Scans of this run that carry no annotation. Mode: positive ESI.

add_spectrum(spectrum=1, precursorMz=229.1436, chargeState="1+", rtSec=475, mass=[211.133,151.112,133.101,161.096,123.117,169.123,109.101,229.144,107.086,179.107], i=[1000,358,307,173,160,145,141,137,106,105])

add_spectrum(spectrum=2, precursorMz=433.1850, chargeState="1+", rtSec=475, mass=[433.184,107.086,121.101,93.070,109.065,173.097,95.086,415.171,81.070,397.203], i=[1000,105,95,93,88,87,86,78,78,75])

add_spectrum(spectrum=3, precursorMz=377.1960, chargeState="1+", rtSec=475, mass=[377.196,359.186,299.163,271.169,313.180,317.138,345.170,341.178,243.138,157.101], i=[1000,536,275,252,252,240,233,210,204,200])

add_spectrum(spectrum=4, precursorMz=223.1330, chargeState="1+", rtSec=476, mass=[205.123,125.096,223.133,107.086,163.112,149.024,159.117,177.128,85.029,121.101], i=[1000,730,709,640,602,542,504,329,316,312])

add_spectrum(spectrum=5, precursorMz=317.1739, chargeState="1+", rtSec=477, mass=[317.174,299.164,271.169,253.105,179.070,197.133,183.117,187.112,145.102,119.086], i=[1000,212,204,182,148,135,130,123,118,110])

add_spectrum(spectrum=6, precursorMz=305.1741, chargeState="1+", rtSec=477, mass=[305.174,287.164,231.138,175.075,151.076,245.154,259.169,109.065,277.142,203.107], i=[1000,451,348,307,273,253,249,206,202,195])

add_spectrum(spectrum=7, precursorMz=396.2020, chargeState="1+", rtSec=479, mass=[276.159,336.181,95.086,262.144,145.101,201.091,294.170,217.123,245.117,80.050], i=[1000,897,779,744,475,439,396,360,260,257])

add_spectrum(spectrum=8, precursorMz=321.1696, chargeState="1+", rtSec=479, mass=[321.169,155.107,303.159,113.096,97.065,285.149,215.144,261.147,159.118,173.097], i=[1000,565,462,250,237,227,220,219,216,214])

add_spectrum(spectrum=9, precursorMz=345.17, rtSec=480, mass=[345.168,327.159,299.164,285.149,281.153,107.086,327.196,145.101,207.138,225.128], i=[1000,188,109,97,94,64,63,62,61,59])

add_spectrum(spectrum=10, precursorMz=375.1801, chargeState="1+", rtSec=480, mass=[375.179,357.171,357.205,343.154,283.169,255.140,329.175,297.148,269.154,107.086], i=[1000,158,126,117,104,100,98,93,90,90])

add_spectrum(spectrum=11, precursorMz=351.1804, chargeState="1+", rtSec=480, mass=[351.180,333.170,273.148,171.117,231.138,305.175,157.102,319.154,121.101,145.101], i=[1000,645,409,344,335,334,332,316,304,303])

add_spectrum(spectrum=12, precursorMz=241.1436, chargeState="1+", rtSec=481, mass=[121.101,135.117,241.143,205.123,163.112,223.133,181.122,125.096,107.086,177.128], i=[1000,981,668,564,548,397,394,390,293,271])

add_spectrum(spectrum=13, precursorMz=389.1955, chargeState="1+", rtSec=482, mass=[389.196,371.186,343.191,119.086,311.164,345.169,161.096,283.169,93.070,353.175], i=[1000,229,121,119,112,98,92,91,89,88])

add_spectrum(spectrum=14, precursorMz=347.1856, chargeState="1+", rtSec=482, mass=[193.086,347.185,329.175,301.180,283.169,151.076,311.164,149.097,147.081,119.086], i=[1000,977,303,224,194,130,127,126,126,118])

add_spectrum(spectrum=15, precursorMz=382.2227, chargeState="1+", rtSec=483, mass=[347.186,365.197,301.179,273.185,319.191,291.195,195.138,305.138,329.174,155.108], i=[1000,575,241,193,189,176,116,97,97,96])

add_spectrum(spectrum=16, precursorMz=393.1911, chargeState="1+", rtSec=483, mass=[393.191,315.158,297.148,329.175,361.166,255.138,375.179,157.102,273.149,107.086], i=[1000,340,289,286,283,281,272,258,240,231])

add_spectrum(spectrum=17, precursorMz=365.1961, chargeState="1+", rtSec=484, mass=[347.186,365.196,301.179,287.164,329.175,245.117,347.149,157.101,171.117,287.127], i=[1000,778,630,536,527,476,466,437,425,415])

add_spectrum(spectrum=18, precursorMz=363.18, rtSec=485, mass=[363.179,345.170,299.164,317.175,327.159,285.149,271.168,303.159,121.101,225.128], i=[1000,496,312,266,246,222,218,210,209,208])

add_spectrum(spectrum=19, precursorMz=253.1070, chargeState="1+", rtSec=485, mass=[225.112,179.071,193.086,151.076,147.081,105.070,119.086,165.091,149.096,221.081], i=[1000,995,558,380,267,258,248,238,212,182])

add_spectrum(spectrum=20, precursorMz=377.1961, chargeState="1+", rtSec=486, mass=[243.138,377.195,359.186,317.175,299.164,331.190,299.200,313.179,95.086,171.117], i=[1000,672,252,167,161,158,150,146,138,132])

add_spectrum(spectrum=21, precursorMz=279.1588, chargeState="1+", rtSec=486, mass=[155.107,279.159,219.138,113.096,261.149,201.128,97.065,149.096,159.117,233.153], i=[1000,936,526,442,229,226,208,199,199,198])

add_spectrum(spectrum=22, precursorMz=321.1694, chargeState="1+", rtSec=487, mass=[321.169,303.159,261.149,257.153,275.164,243.138,215.143,285.149,173.133,159.117], i=[1000,417,298,275,261,245,232,221,215,210])

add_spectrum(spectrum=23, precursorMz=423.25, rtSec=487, mass=[423.254,145.101,165.092,119.086,105.070,151.076,157.101,169.101,93.070,197.132], i=[1000,176,163,158,155,152,151,130,124,122])

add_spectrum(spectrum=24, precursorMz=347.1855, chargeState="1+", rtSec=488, mass=[347.185,329.175,283.169,301.179,315.130,269.154,311.164,287.164,119.086,145.101], i=[1000,331,280,248,246,229,178,168,158,156])

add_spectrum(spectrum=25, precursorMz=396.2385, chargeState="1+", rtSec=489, mass=[83.049,165.091,95.086,95.049,163.112,179.143,121.101,107.086,123.080,360.218], i=[1000,777,379,376,360,352,321,295,236,225])

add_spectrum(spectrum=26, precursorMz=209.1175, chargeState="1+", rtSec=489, mass=[149.096,107.086,177.091,135.081,121.101,131.086,209.117,93.070,91.054,105.070], i=[1000,924,670,666,404,390,280,272,239,224])

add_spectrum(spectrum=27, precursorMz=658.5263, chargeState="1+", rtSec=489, mass=[658.523,640.518,622.503,604.496,586.485,95.086,107.086,81.070,133.102,119.086], i=[1000,470,440,398,282,255,187,175,99,77])

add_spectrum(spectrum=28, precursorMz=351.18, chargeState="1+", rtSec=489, mass=[351.179,333.170,315.196,287.164,287.200,171.116,109.101,145.101,273.148,245.154], i=[1000,422,336,287,281,249,232,228,214,213])

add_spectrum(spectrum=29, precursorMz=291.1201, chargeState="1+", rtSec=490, mass=[291.120,273.148,231.138,273.185,171.117,159.117,157.101,185.133,189.128,245.154], i=[1000,122,105,99,92,88,83,80,79,75])

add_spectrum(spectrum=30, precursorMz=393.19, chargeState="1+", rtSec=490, mass=[393.193,315.159,375.178,357.207,301.179,255.139,95.085,333.171,107.086,301.144], i=[1000,678,643,555,479,432,407,377,372,348])

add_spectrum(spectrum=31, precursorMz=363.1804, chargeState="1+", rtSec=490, mass=[363.180,345.171,299.164,285.149,317.175,257.153,303.159,271.169,107.085,331.154], i=[1000,362,261,245,237,212,199,191,181,172])

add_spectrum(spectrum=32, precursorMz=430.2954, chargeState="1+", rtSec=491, mass=[430.296,96.081,112.076,95.049,109.065,93.070,107.086,81.034,124.076,81.070], i=[1000,874,710,171,147,128,123,112,96,88])

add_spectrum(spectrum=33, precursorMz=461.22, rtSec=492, mass=[107.086,145.102,121.102,187.113,447.350,159.081,109.102,105.070,149.097,119.086], i=[1000,885,873,858,825,811,794,734,492,478])

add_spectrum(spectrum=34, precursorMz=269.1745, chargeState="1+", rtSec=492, mass=[209.154,251.164,165.128,191.143,107.086,269.175,121.101,149.133,173.133], i=[1000,418,138,112,55,52,47,42,40])

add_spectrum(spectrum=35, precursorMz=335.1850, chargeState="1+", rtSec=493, mass=[335.184,303.159,317.175,271.169,215.107,289.180,257.153,119.086,275.163,171.117], i=[1000,327,175,128,92,86,82,80,80,76])

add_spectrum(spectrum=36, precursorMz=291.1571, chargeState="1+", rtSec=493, mass=[291.157,273.184,231.138,273.148,245.154,107.086,259.133,185.133,159.117,199.112], i=[1000,184,166,146,144,115,107,103,102,100])

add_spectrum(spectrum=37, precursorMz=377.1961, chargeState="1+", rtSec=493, mass=[377.195,359.185,299.164,313.180,345.170,133.102,119.086,243.138,345.133,341.175], i=[1000,348,264,237,235,216,198,188,183,172])

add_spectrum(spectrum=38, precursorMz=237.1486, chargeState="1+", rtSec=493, mass=[237.149,123.081,179.107,219.138,177.128,173.133,191.143,107.086,195.138,149.133], i=[1000,675,635,603,405,358,342,304,293,290])

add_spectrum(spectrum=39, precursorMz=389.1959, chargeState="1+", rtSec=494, mass=[389.196,371.186,325.180,357.170,119.086,283.168,159.117,109.065,343.192,357.133], i=[1000,188,139,117,103,101,101,93,89,87])

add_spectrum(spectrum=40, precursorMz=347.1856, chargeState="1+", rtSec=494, mass=[347.185,329.174,283.169,301.180,311.164,269.153,287.165,171.118,135.080,197.133], i=[1000,229,152,136,125,124,116,99,91,90])

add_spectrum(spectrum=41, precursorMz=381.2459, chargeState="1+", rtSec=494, mass=[381.247,81.070,159.117,107.085,109.065,93.070,161.097,119.086,121.101,133.101], i=[1000,301,279,275,271,270,269,264,256,254])

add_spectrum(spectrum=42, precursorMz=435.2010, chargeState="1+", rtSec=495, mass=[417.230,403.174,145.101,105.070,357.170,93.070,417.186,157.102,81.070,107.086], i=[1000,948,943,873,869,867,834,827,827,818])

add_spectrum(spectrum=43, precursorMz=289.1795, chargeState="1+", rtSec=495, mass=[271.169,289.180,151.076,145.101,133.101,229.123,187.112,85.029,215.106,173.096], i=[1000,829,478,286,259,241,240,228,202,190])

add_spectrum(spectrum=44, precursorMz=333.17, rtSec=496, mass=[333.168,315.159,315.196,287.164,157.102,273.149,269.154,227.144,171.117,119.085], i=[1000,357,264,258,213,209,198,190,184,183])

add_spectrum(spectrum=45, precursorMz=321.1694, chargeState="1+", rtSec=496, mass=[321.169,303.159,275.164,261.149,243.138,257.154,215.144,173.096,201.128,243.101], i=[1000,461,344,315,312,261,248,241,240,230])

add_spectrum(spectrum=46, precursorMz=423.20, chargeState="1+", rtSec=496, mass=[95.049,119.086,171.117,93.070,267.139,345.171,175.075,225.127,105.070,271.133], i=[1000,908,859,834,803,774,768,767,751,745])

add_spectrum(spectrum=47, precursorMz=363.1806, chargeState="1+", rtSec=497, mass=[363.179,345.170,285.149,225.128,317.175,303.159,299.164,145.101,271.134,345.207], i=[1000,332,271,169,159,158,151,149,140,139])

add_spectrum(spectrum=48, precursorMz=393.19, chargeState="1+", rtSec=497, mass=[393.190,315.158,333.167,357.169,273.149,301.144,145.102,109.065,361.166,199.112], i=[1000,380,352,312,291,286,285,278,268,263])

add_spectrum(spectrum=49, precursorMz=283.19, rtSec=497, mass=[147.117,223.170,121.101,205.159,145.101,85.065,187.148,119.086,265.086,283.192], i=[1000,763,699,539,228,186,151,126,119,118])

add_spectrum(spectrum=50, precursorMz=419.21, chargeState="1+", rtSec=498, mass=[419.207,401.193,387.180,171.117,107.086,359.185,387.143,281.153,135.080,133.102], i=[1000,186,151,146,138,130,120,118,115,114])

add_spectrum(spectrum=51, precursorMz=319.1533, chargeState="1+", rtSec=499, mass=[319.152,301.180,287.164,301.143,259.133,157.102,171.117,213.128,273.183,145.102], i=[1000,107,82,74,74,72,66,60,59,56])

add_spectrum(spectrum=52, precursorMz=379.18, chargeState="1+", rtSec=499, mass=[319.153,347.150,301.143,361.165,287.127,361.203,119.086,241.123,171.117,301.179], i=[1000,986,873,845,831,826,821,813,806,762])

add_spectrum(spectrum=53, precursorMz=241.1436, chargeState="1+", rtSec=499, mass=[121.101,135.117,241.143,205.123,163.112,125.096,223.133,181.122,107.086,177.128], i=[1000,936,639,553,504,410,399,358,335,291])

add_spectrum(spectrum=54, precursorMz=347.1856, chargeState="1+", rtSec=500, mass=[347.185,329.175,283.169,269.154,287.164,311.164,165.055,301.179,157.102,143.086], i=[1000,407,238,234,224,213,198,176,143,131])

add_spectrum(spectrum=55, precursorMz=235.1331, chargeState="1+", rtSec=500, mass=[235.133,161.096,207.138,203.107,175.112,133.101,147.081,217.122,137.096,119.086], i=[1000,383,282,276,263,171,166,137,135,133])

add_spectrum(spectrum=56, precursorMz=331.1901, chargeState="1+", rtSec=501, mass=[331.189,313.180,203.107,285.185,193.086,149.096,157.102,185.096,169.102,295.171], i=[1000,232,141,116,108,96,85,83,82,81])

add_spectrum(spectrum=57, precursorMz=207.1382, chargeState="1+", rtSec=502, mass=[207.138,85.029,147.117,123.117,147.081,109.101,151.076,119.086,149.096,161.097], i=[1000,163,141,130,108,107,106,103,94,88])

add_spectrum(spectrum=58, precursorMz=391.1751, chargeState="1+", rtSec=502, mass=[149.024,391.173,167.034,359.148,373.203,274.054,107.086,119.086,331.154,161.096], i=[1000,564,115,87,78,69,63,61,61,61])

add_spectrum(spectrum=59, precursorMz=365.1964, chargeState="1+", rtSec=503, mass=[365.196,347.186,107.086,287.164,329.175,333.132,109.065,171.117,333.170,133.101], i=[1000,588,481,469,371,345,344,331,300,292])

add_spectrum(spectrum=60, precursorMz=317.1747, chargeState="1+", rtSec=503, mass=[317.174,299.164,271.169,235.132,257.152,171.117,119.086,161.096,187.112,193.123], i=[1000,289,248,211,198,177,173,169,161,152])

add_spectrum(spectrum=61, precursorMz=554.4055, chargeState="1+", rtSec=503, mass=[554.406,536.395,518.384,312.216,156.102,444.349,462.358,238.180,480.368,500.375], i=[1000,213,167,97,91,67,63,60,60,57])

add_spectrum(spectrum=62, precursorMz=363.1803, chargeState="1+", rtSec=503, mass=[363.179,345.172,285.148,327.158,317.175,345.201,257.154,243.137,299.164,331.154], i=[1000,283,272,235,224,220,212,211,201,199])

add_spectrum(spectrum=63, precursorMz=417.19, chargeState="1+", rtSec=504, mass=[417.191,107.086,399.179,121.101,95.049,93.070,95.086,357.169,109.101,81.070], i=[1000,124,116,102,102,99,97,92,84,83])

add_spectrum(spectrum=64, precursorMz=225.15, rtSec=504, mass=[100.112,225.149,143.118,83.086], i=[1000,723,211,141])

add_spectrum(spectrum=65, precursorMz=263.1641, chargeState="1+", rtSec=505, mass=[263.164,245.154,203.107,161.097,217.123,119.086,189.091,203.144,175.112,245.117], i=[1000,326,251,196,178,166,165,159,147,144])

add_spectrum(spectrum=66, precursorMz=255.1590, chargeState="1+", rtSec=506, mass=[195.138,109.101,139.076,151.148,149.133,167.143,255.159,137.096,135.081,95.086], i=[1000,163,131,113,112,96,84,73,65,59])

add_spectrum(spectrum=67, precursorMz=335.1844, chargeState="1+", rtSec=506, mass=[335.184,317.175,303.159,289.180,257.154,215.107,243.138,303.123,275.162,275.129], i=[1000,144,111,84,77,77,71,68,68,66])

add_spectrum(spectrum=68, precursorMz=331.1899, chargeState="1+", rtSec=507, mass=[331.189,313.180,215.107,271.169,285.185,211.112,313.143,171.117,107.086,293.137], i=[1000,216,170,140,137,111,109,107,105,101])

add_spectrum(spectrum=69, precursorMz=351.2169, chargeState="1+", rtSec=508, mass=[155.107,113.096,235.133,97.065,351.217,95.086,121.065,333.169,332.737], i=[1000,485,325,229,155,118,75,41,40])

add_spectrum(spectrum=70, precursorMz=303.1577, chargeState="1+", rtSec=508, mass=[303.157,285.148,257.154,285.184,243.138,171.117,225.127,197.133,201.091,145.101], i=[1000,100,85,79,74,71,57,56,56,51])

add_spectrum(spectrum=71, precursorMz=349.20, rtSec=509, mass=[349.201,331.191,313.179,271.169,229.122,285.185,109.101,159.117,171.117,133.101], i=[1000,595,443,384,348,344,314,306,296,287])

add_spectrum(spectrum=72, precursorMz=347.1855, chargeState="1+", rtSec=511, mass=[347.185,329.174,301.180,269.154,311.163,287.164,283.169,95.086,161.096,315.159], i=[1000,410,228,200,188,181,178,142,142,132])

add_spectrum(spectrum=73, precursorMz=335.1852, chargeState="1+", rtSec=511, mass=[335.185,317.175,155.070,303.159,161.097,257.154,289.179,233.117,119.086,133.101], i=[1000,180,173,133,130,126,123,121,120,120])

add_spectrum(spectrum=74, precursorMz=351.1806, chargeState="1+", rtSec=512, mass=[235.133,155.107,351.179,333.170,332.740,259.133,291.158,301.144,319.155,171.117], i=[1000,368,330,302,294,208,207,200,190,181])

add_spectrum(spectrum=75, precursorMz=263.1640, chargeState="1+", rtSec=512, mass=[263.163,203.107,175.112,245.154,161.096,157.102,245.117,177.127,133.101,109.029], i=[1000,337,301,221,217,216,213,190,176,162])

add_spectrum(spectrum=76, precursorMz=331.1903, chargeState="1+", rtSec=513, mass=[331.189,113.060,313.180,285.184,285.149,107.086,271.169,271.134,313.143,169.102], i=[1000,446,235,189,141,124,120,119,113,112])

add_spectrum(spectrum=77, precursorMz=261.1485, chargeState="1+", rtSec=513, mass=[261.149,187.112,201.128,161.096,159.117,183.117,145.101,229.123,173.096,173.132], i=[1000,421,142,64,52,42,31,28,26,24])

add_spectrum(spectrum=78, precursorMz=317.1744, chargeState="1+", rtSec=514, mass=[317.174,299.164,271.170,257.155,187.112,215.107,171.117,119.086,211.148,105.070], i=[1000,237,216,153,133,132,119,118,117,114])

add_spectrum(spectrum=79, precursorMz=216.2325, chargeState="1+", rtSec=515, mass=[198.222,83.086,97.101,216.233], i=[1000,118,103,76])

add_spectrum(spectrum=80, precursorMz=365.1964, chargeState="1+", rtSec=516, mass=[365.197,347.185,119.086,329.175,319.190,121.101,287.163,171.117,145.101,107.085], i=[1000,723,551,455,438,433,427,422,417,416])

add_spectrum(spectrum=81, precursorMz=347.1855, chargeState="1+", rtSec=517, mass=[347.185,329.175,287.164,283.169,311.164,107.086,269.153,301.180,145.101,159.117], i=[1000,434,240,223,203,189,188,173,145,144])

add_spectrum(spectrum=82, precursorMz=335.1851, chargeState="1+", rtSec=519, mass=[335.185,233.117,303.158,97.029,205.123,317.175,219.102,149.060,257.153,289.180], i=[1000,793,602,464,202,201,185,177,158,150])

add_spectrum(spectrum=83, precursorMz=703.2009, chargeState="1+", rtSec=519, mass=[649.212,685.190,174.128,667.226,88.039,631.201,703.207,202.122,95.049,131.086], i=[1000,760,717,695,395,312,309,240,197,196])

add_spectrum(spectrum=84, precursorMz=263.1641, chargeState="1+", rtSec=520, mass=[263.164,149.096,245.154,187.112,189.127,119.086,203.107,203.144,161.096,175.112], i=[1000,488,382,300,259,212,195,185,180,175])

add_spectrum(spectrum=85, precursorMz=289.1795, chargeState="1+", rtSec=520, mass=[289.180,271.169,151.076,85.029,133.102,229.121,145.102,256.963,280.198,171.117], i=[1000,687,644,214,209,178,167,160,150,146])

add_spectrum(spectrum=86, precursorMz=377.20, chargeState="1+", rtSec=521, mass=[377.194,359.185,243.137,299.164,345.171,317.174,285.148,281.154,327.159,107.086], i=[1000,398,365,347,330,327,317,295,283,273])

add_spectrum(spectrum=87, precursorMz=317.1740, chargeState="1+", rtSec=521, mass=[317.173,271.170,299.164,257.153,171.117,285.147,157.101,173.096,169.102,299.201], i=[1000,116,107,105,88,72,67,64,61,61])

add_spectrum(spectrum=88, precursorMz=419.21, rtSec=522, mass=[419.210,119.086,133.101,281.154,95.049,401.195,225.127,107.086,185.133,387.180], i=[1000,263,209,208,195,178,177,169,169,165])

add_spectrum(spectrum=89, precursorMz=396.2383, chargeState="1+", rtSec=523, mass=[83.049,165.091,95.049,179.143,139.112,95.086,121.101,378.228,123.080,396.239], i=[1000,949,448,410,343,297,279,277,273,260])

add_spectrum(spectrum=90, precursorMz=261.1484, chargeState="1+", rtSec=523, mass=[261.149,187.112,201.127,161.096,159.117,177.091,183.117,173.132,229.122,145.102], i=[1000,617,180,85,64,47,46,40,35,35])

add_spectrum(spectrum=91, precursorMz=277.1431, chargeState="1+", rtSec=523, mass=[277.143,217.122,123.044,231.138,171.117,259.132,235.133,259.169,213.128,157.101], i=[1000,237,214,181,169,165,163,142,140,127])

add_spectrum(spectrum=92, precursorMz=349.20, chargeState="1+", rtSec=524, mass=[349.200,331.190,313.180,135.081,271.133,155.107,119.085,303.194,229.123,157.101], i=[1000,571,329,298,272,271,250,246,235,231])

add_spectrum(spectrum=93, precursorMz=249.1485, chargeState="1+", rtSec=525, mass=[249.148,231.138,189.128,133.102,203.180,189.091,203.144,161.097,119.086,107.086], i=[1000,333,326,273,269,263,259,235,212,206])

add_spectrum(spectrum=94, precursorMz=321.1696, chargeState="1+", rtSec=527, mass=[321.169,303.159,243.138,261.149,159.117,187.112,173.133,173.096,119.086,275.165], i=[1000,314,278,278,275,238,224,224,220,217])

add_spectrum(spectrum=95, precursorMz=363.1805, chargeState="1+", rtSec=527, mass=[363.179,345.170,243.138,303.160,157.101,285.148,257.154,331.153,201.128,299.164], i=[1000,253,215,212,198,198,192,182,182,181])

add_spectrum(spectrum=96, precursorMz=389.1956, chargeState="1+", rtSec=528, mass=[389.195,371.186,107.086,357.169,325.180,145.102,329.175,311.163,157.101,93.070], i=[1000,147,129,114,114,107,102,99,97,95])

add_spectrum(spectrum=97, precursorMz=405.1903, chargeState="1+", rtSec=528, mass=[405.190,109.101,387.219,161.096,169.101,267.138,121.101,173.096,387.180,133.101], i=[1000,124,117,108,105,104,104,98,97,94])

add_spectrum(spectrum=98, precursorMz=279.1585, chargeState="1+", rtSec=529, mass=[219.138,279.156,159.117,201.128,173.133,187.112,163.076,145.101,261.148,233.154], i=[1000,776,164,138,133,129,111,108,100,93])

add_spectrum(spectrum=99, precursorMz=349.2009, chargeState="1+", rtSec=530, mass=[349.201,257.154,331.191,219.102,285.184,275.164,313.179,229.123,221.117,203.107], i=[1000,874,661,640,565,473,470,424,414,394])

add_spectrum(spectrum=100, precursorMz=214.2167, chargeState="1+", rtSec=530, mass=[214.217,95.086,81.070,109.101,83.086,97.101,196.206,123.117,149.941,141.001], i=[1000,172,123,95,68,55,50,31,21,16])

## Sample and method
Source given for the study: environmental samples
MS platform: Q Exactive
Preparation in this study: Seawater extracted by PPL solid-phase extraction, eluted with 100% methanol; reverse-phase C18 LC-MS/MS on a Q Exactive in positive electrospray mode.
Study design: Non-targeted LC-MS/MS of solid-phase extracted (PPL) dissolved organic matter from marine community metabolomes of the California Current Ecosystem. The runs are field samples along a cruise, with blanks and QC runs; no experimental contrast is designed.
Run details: latitude and longitude as deposited: 34.85 N, 121.52 W; method: C18 reverse phase, positive ESI, Q Exactive; material: seawater dissolved organic matter; extract: PPL solid-phase extraction, methanol elution
Title: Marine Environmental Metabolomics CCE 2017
